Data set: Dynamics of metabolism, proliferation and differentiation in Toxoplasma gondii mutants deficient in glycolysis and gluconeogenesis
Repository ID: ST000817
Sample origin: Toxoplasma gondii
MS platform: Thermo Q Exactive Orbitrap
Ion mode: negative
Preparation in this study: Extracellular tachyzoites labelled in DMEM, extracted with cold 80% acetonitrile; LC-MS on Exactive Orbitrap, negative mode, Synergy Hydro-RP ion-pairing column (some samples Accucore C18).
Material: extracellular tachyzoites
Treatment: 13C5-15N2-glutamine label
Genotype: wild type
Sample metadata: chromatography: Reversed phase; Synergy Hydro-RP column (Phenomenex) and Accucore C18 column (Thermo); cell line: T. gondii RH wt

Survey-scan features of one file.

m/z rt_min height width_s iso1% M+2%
317.831 14.37 5.0e4 88 - -
339.182 14.39 4.0e4 6 - -
418.041 14.40 4.0e4 5 - -
379.196 14.41 1.7e5 6 18 -
168.835 14.41 5.6e4 79 - -
423.134 14.41 4.7e4 5 - -
352.159 14.41 3.7e4 6 - -
454.018 14.41 4.9e4 5 - -
419.122 14.41 4.9e4 5 - -
407.169 14.42 1.1e5 6 25 -
393.101 14.42 6.5e4 3 - -
419.049 14.42 4.9e4 5 - -
587.360 14.42 3.8e5 4 33 -
351.135 14.42 1.6e5 6 23 35
429.151 14.42 6.6e4 5 - -
356.172 14.42 5.0e4 5 - -
567.351 14.42 3.7e4 2 - -
220.146 14.42 2.3e5 6 14 -
477.323 14.42 1.1e5 5 36 -
237.108 14.42 9.5e4 5 - -
170.832 14.42 7.8e4 110 - -
456.015 14.42 4.5e4 5 - -
409.093 14.42 3.8e4 5 - -
235.134 14.42 3.6e4 5 - -
296.184 14.42 3.5e4 6 - -
400.174 14.43 7.8e4 5 21 -
197.154 14.43 4.0e4 2 - -
257.176 14.46 1.6e5 7 - -
411.323 14.49 6.9e4 7 - -
343.213 14.52 3.6e4 7 - -
411.094 14.54 3.6e4 6 - -
424.248 14.55 1.1e5 7 - -
207.139 14.58 1.3e5 11 16 -
601.325 14.63 5.1e4 6 - -
529.256 14.65 1.0e5 7 - -
128.034 14.66 1.3e5 286 - -
264.124 14.72 3.6e4 7 - -
315.834 14.73 6.3e4 123 - -
213.149 14.76 4.0e4 9 - -
364.005 14.76 5.1e4 12 - -
498.263 14.78 7.9e4 8 - -
169.833 14.78 6.3e4 95 - -
167.836 14.78 5.8e4 86 - -
309.171 14.79 1.8e5 7 - -
360.276 14.80 4.1e4 5 - -
310.174 14.80 4.2e4 6 - -
495.257 14.81 1.0e5 13 - -
514.306 14.81 9.6e4 10 - -
172.829 14.81 4.3e4 3 - -
424.248 14.83 9.9e4 7 - -
595.325 14.83 4.0e4 8 - -
580.288 14.84 7.9e4 8 - -
256.822 14.84 5.9e4 80 - -
502.271 14.84 1.6e5 10 28 -
280.826 14.84 4.9e4 70 - -
594.323 14.85 1.0e5 8 - -
504.268 14.86 5.7e4 9 31 -
179.055 14.86 5.3e4 2 - -
267.848 14.87 5.2e4 75 - -
374.245 14.88 9.9e4 6 23 -
378.242 14.88 4.3e4 10 - -
421.254 14.88 9.0e4 6 - -
343.213 14.88 5.7e4 8 - -
223.170 14.88 5.1e4 13 - -
265.851 14.89 7.4e4 86 - -
317.140 14.89 5.0e4 16 - -
207.836 14.90 1.3e5 83 - -
410.222 14.90 4.7e4 6 - -
261.813 14.90 3.9e4 11 - -
420.251 14.91 3.7e5 6 - -
459.262 14.91 8.7e4 5 - -
259.816 14.91 2.2e5 154 - -
221.842 14.91 1.0e5 94 - -
253.827 14.91 4.7e4 83 - -
470.196 14.92 1.8e5 6 32 -
433.190 14.92 5.6e4 6 - -
432.188 14.94 3.1e5 6 - -
287.223 14.94 7.9e4 7 - -
264.124 14.94 5.0e4 8 - -
209.833 14.95 4.7e4 37 - -
518.252 14.96 4.5e4 6 - -
310.174 14.96 4.3e4 5 - -
186.085 14.97 4.3e4 12 - -
309.171 14.98 2.1e5 6 - -
568.363 14.98 2.0e5 136 - -
586.316 14.98 3.6e4 8 - -
452.269 14.98 3.9e4 5 - -
219.845 15.00 1.4e5 132 - -
217.865 15.00 4.5e4 18 - -
165.836 15.00 4.6e4 16 - -
489.284 15.01 4.4e4 60 - -
145.941 15.01 3.6e4 5 - -
325.054 15.04 4.9e4 6 - -
536.300 15.04 5.1e4 9 - -
548.298 15.06 6.9e4 33 - -
502.272 15.08 1.4e5 9 - -
504.268 15.08 4.8e4 6 - -
580.288 15.08 7.0e4 6 - -
255.160 15.08 4.6e4 23 - -
215.868 15.09 6.3e4 50 - -
